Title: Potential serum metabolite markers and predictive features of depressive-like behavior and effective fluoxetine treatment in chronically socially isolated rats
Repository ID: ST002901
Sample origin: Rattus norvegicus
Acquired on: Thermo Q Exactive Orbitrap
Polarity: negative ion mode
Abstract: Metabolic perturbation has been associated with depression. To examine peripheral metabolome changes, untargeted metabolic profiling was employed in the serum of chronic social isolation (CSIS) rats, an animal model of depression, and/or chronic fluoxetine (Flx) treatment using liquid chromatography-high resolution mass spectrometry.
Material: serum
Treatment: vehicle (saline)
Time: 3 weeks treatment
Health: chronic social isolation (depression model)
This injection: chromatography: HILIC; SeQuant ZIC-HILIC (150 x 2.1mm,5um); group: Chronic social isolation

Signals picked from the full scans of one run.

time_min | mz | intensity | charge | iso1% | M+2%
16.19 | 379.0502 | 4.2e4 | 2 | 45 | -
16.19 | 89.0339 | 4.2e4 | - | - | -
16.19 | 284.0025 | 3.9e4 | - | - | -
16.19 | 154.0506 | 3.9e4 | - | - | -
16.19 | 126.0209 | 3.4e4 | - | - | -
16.19 | 244.0940 | 3.1e4 | - | - | -
16.19 | 226.0703 | 3.1e4 | - | - | -
16.19 | 81.0462 | 2.9e4 | - | - | -
16.19 | 216.1357 | 2.6e4 | - | - | -
16.19 | 517.1755 | 2.6e4 | - | - | -
16.19 | 409.0565 | 2.6e4 | - | - | -
16.19 | 349.1358 | 2.0e4 | - | - | -
16.19 | 315.9663 | 1.9e4 | - | - | -
16.19 | 408.1121 | 1.8e4 | - | - | -
16.19 | 243.9582 | 1.7e4 | - | - | -
16.19 | 194.0828 | 1.6e4 | - | - | -
16.19 | 255.9875 | 1.5e4 | - | - | -
16.19 | 155.0714 | 1.3e4 | - | - | -
16.19 | 88.9887 | 1.1e4 | - | - | -
16.19 | 127.0048 | 9.9e3 | - | - | -
16.19 | 244.0316 | 9.7e3 | - | - | -
16.19 | 118.0173 | 9.4e3 | - | - | -
16.19 | 118.0061 | 7.9e3 | - | - | -
16.24 | 75.0090 | 4.5e5 | - | - | -
16.24 | 101.0254 | 3.8e5 | - | - | -
16.24 | 131.0726 | 1.0e5 | 1 | 10 | -
16.24 | 248.0511 | 2.5e4 | - | - | -
16.24 | 205.0360 | 1.9e4 | - | - | -
16.24 | 176.0449 | 1.8e4 | - | - | -
16.24 | 157.0516 | 1.5e4 | - | - | -
16.24 | 221.0312 | 1.3e4 | - | - | -
16.24 | 321.9745 | 1.2e4 | - | - | -
16.24 | 334.1256 | 1.0e4 | - | - | -
16.30 | 239.0401 | 1.1e5 | - | - | -
16.30 | 260.1252 | 3.0e4 | - | - | -
16.30 | 290.0369 | 2.2e4 | - | - | -
16.35 | 61.9882 | 5.0e5 | - | - | -
16.35 | 132.8691 | 1.3e5 | - | - | -
16.35 | 146.9671 | 1.3e5 | - | - | -
16.35 | 134.8663 | 6.0e4 | - | - | -
16.35 | 266.0758 | 5.1e4 | - | - | -
16.41 | 269.0877 | 9.2e4 | - | - | -
16.41 | 89.0167 | 3.7e4 | - | - | -
16.41 | 88.0046 | 2.4e4 | - | - | -
16.41 | 258.0817 | 1.9e4 | - | - | -
16.41 | 194.1040 | 1.5e4 | - | - | -
16.41 | 152.0364 | 9.6e3 | - | - | -
16.46 | 201.0387 | 2.0e5 | 1 | 7 | -
16.46 | 114.0573 | 8.9e4 | - | - | -
16.46 | 173.1176 | 7.7e4 | - | - | -
16.46 | 584.3235 | 4.7e4 | - | - | -
16.46 | 144.0466 | 4.5e4 | - | - | -
16.46 | 285.1179 | 4.4e4 | - | - | -
16.46 | 178.0518 | 4.2e4 | - | - | -
16.46 | 328.1734 | 2.1e4 | - | - | -
16.46 | 77.0157 | 2.0e4 | - | - | -
16.46 | 112.0167 | 1.9e4 | - | - | -
16.46 | 191.9292 | 1.7e4 | - | - | -
16.46 | 153.0316 | 1.5e4 | - | - | -
16.46 | 171.0672 | 1.4e4 | - | - | -
16.46 | 185.1190 | 1.4e4 | - | - | -
16.46 | 196.0550 | 1.3e4 | - | - | -
16.46 | 108.0468 | 1.2e4 | - | - | -
16.46 | 387.0219 | 1.2e4 | - | - | -
16.46 | 123.0101 | 1.1e4 | - | - | -
16.46 | 188.0571 | 1.1e4 | - | - | -
16.46 | 139.0162 | 1.0e4 | - | - | -
16.46 | 127.0050 | 9.8e3 | - | - | -
16.46 | 229.9373 | 9.0e3 | - | - | -
16.52 | 138.0946 | 5.8e5 | - | - | -
16.52 | 521.3272 | 5.0e5 | 1 | 19 | -
16.52 | 263.1358 | 2.6e5 | 1 | 10 | -
16.52 | 319.0344 | 1.8e5 | - | - | -
16.52 | 369.1978 | 1.7e5 | - | - | -
16.52 | 273.0291 | 1.7e5 | - | - | -
16.52 | 357.2243 | 1.6e5 | - | - | -
16.52 | 695.4397 | 1.5e5 | - | - | -
16.52 | 577.3414 | 1.0e5 | - | - | -
16.52 | 182.1099 | 1.0e5 | - | - | -
16.52 | 209.0814 | 9.0e4 | - | - | -
16.52 | 437.2475 | 9.0e4 | - | - | -
16.52 | 531.3356 | 5.4e4 | - | - | -
16.52 | 447.1405 | 5.0e4 | - | - | -
16.52 | 229.1184 | 4.8e4 | - | - | -
16.52 | 165.0898 | 4.4e4 | - | - | -
16.52 | 611.3598 | 4.2e4 | - | - | -
16.52 | 557.3044 | 4.0e4 | - | - | -
16.52 | 251.1000 | 3.5e4 | - | - | -
16.52 | 415.2034 | 3.5e4 | - | - | -
16.52 | 383.1926 | 3.4e4 | - | - | -
16.52 | 236.1001 | 3.2e4 | - | - | -
16.52 | 211.0786 | 3.1e4 | - | - | -
16.52 | 128.0461 | 2.8e4 | - | - | -
16.52 | 151.0411 | 2.3e4 | - | - | -
16.52 | 589.3157 | 2.2e4 | - | - | -
16.52 | 303.0620 | 1.7e4 | - | - | -
16.52 | 165.0567 | 1.4e4 | - | - | -
16.52 | 316.1147 | 1.4e4 | - | - | -
16.52 | 123.0213 | 9.9e3 | - | - | -
16.57 | 146.9398 | 5.1e5 | - | - | -
16.57 | 235.9263 | 1.2e5 | - | - | -
16.57 | 280.0913 | 8.1e4 | - | - | -
16.57 | 336.8586 | 5.5e4 | - | - | -
16.57 | 144.9444 | 3.3e4 | - | - | -
16.57 | 309.0790 | 1.8e4 | - | - | -
16.57 | 171.1035 | 1.4e4 | - | - | -
16.57 | 121.0421 | 1.3e4 | - | - | -
16.57 | 140.0113 | 1.2e4 | - | - | -
16.57 | 129.9608 | 9.9e3 | - | - | -
16.57 | 127.0525 | 8.5e3 | - | - | -
16.62 | 202.1203 | 2.7e5 | - | - | -
16.62 | 236.0655 | 1.4e5 | - | - | -
16.62 | 89.0476 | 7.2e4 | - | - | -
16.62 | 151.0524 | 5.6e4 | - | - | -
16.62 | 314.0081 | 5.4e4 | - | - | -
16.62 | 143.0724 | 2.1e4 | - | - | -
16.62 | 161.0231 | 9.6e3 | - | - | -
16.68 | 132.8690 | 1.1e5 | - | - | -
16.68 | 253.0556 | 9.0e4 | - | - | -
16.68 | 335.1574 | 2.7e4 | - | - | -
16.68 | 226.0369 | 1.8e4 | - | - | -
16.68 | 540.3300 | 9.8e3 | - | - | -
16.73 | 174.0028 | 2.1e5 | - | - | -
16.73 | 155.8753 | 8.9e4 | - | - | -
16.73 | 157.8731 | 4.3e4 | - | - | -
16.79 | 219.1354 | 1.5e5 | - | - | -
16.79 | 224.9997 | 2.4e4 | - | - | -
16.79 | 220.0079 | 1.3e4 | - | - | -
16.79 | 166.0518 | 1.1e4 | - | - | -
16.79 | 191.0207 | 9.3e3 | - | - | -
16.85 | 127.0162 | 4.5e4 | - | - | -
16.85 | 154.9485 | 2.2e4 | - | - | -
16.85 | 164.9484 | 1.2e4 | - | - | -
16.85 | 335.0547 | 1.1e4 | - | - | -
16.85 | 191.0569 | 1.1e4 | - | - | -
16.85 | 196.9213 | 1.0e4 | - | - | -
16.85 | 580.7798 | 9.8e3 | - | - | -
16.85 | 265.1477 | 8.5e3 | - | - | -
16.85 | 173.9582 | 8.0e3 | - | - | -
16.90 | 291.0284 | 4.7e5 | 1 | 11 | 4
16.90 | 213.0862 | 3.4e5 | - | - | -
16.90 | 135.0312 | 2.9e5 | - | - | -
16.90 | 274.1772 | 2.8e5 | - | - | -
16.90 | 391.1285 | 2.4e5 | 1 | 17 | 8
16.90 | 153.1135 | 1.9e5 | - | - | -
16.90 | 129.9770 | 1.5e5 | - | - | -
16.90 | 332.0317 | 1.2e5 | - | - | -
16.90 | 293.1758 | 9.7e4 | 1 | 19 | -
16.90 | 147.0310 | 9.5e4 | - | - | -
16.90 | 280.9995 | 8.4e4 | - | - | -
16.90 | 277.1403 | 7.7e4 | - | - | -
16.90 | 172.9586 | 6.8e4 | - | - | -
16.90 | 432.1316 | 6.4e4 | - | - | -
16.90 | 180.9740 | 6.2e4 | - | - | -
16.90 | 96.9704 | 5.3e4 | - | - | -
16.90 | 241.0864 | 4.6e4 | - | - | -
16.90 | 459.1157 | 4.5e4 | - | - | -
16.90 | 140.9873 | 4.5e4 | - | - | -
16.90 | 230.0760 | 4.3e4 | - | - | -
16.90 | 232.1306 | 4.0e4 | - | - | -
16.90 | 281.0728 | 3.6e4 | - | - | -
16.90 | 176.0572 | 3.5e4 | - | - | -
16.90 | 259.0784 | 3.5e4 | - | - | -
16.90 | 282.9967 | 3.2e4 | - | - | -
16.90 | 275.0560 | 3.2e4 | - | - | -
16.90 | 159.0672 | 3.1e4 | - | - | -
16.90 | 138.0320 | 3.0e4 | - | - | -
16.90 | 381.0996 | 2.8e4 | - | - | -
16.90 | 289.0329 | 2.8e4 | - | - | -
16.90 | 245.0231 | 2.7e4 | - | - | -
16.90 | 217.1197 | 2.5e4 | - | - | -
16.90 | 104.9550 | 2.5e4 | - | - | -
16.90 | 148.9922 | 2.4e4 | - | - | -
16.90 | 359.0161 | 2.4e4 | - | - | -
16.90 | 133.0518 | 2.3e4 | - | - | -
16.90 | 230.9972 | 2.3e4 | - | - | -
16.90 | 203.0575 | 2.0e4 | - | - | -
16.90 | 270.9707 | 2.0e4 | - | - | -
16.90 | 201.0338 | 2.0e4 | - | - | -
16.90 | 286.0260 | 1.9e4 | - | - | -
16.90 | 221.1550 | 1.7e4 | - | - | -
16.90 | 290.0314 | 1.6e4 | - | - | -
16.90 | 149.0254 | 1.6e4 | - | - | -
16.90 | 338.1973 | 1.4e4 | - | - | -
16.90 | 234.9944 | 1.3e4 | - | - | -
16.90 | 363.1772 | 1.1e4 | - | - | -
16.90 | 158.0469 | 1.0e4 | - | - | -
16.90 | 166.0448 | 9.8e3 | - | - | -
16.90 | 236.1057 | 9.6e3 | - | - | -
16.90 | 300.0418 | 7.9e3 | - | - | -
16.96 | 101.0255 | 3.7e5 | - | - | -
16.96 | 129.0571 | 3.3e5 | - | - | -
16.96 | 71.0139 | 1.1e5 | - | - | -
16.96 | 89.0472 | 7.2e4 | - | - | -
16.96 | 218.9638 | 3.3e4 | - | - | -
16.96 | 247.1301 | 3.0e4 | - | - | -
16.96 | 325.1614 | 2.5e4 | - | - | -
16.96 | 257.1119 | 2.0e4 | - | - | -
16.96 | 527.1031 | 1.4e4 | - | - | -
16.96 | 308.0187 | 1.3e4 | - | - | -
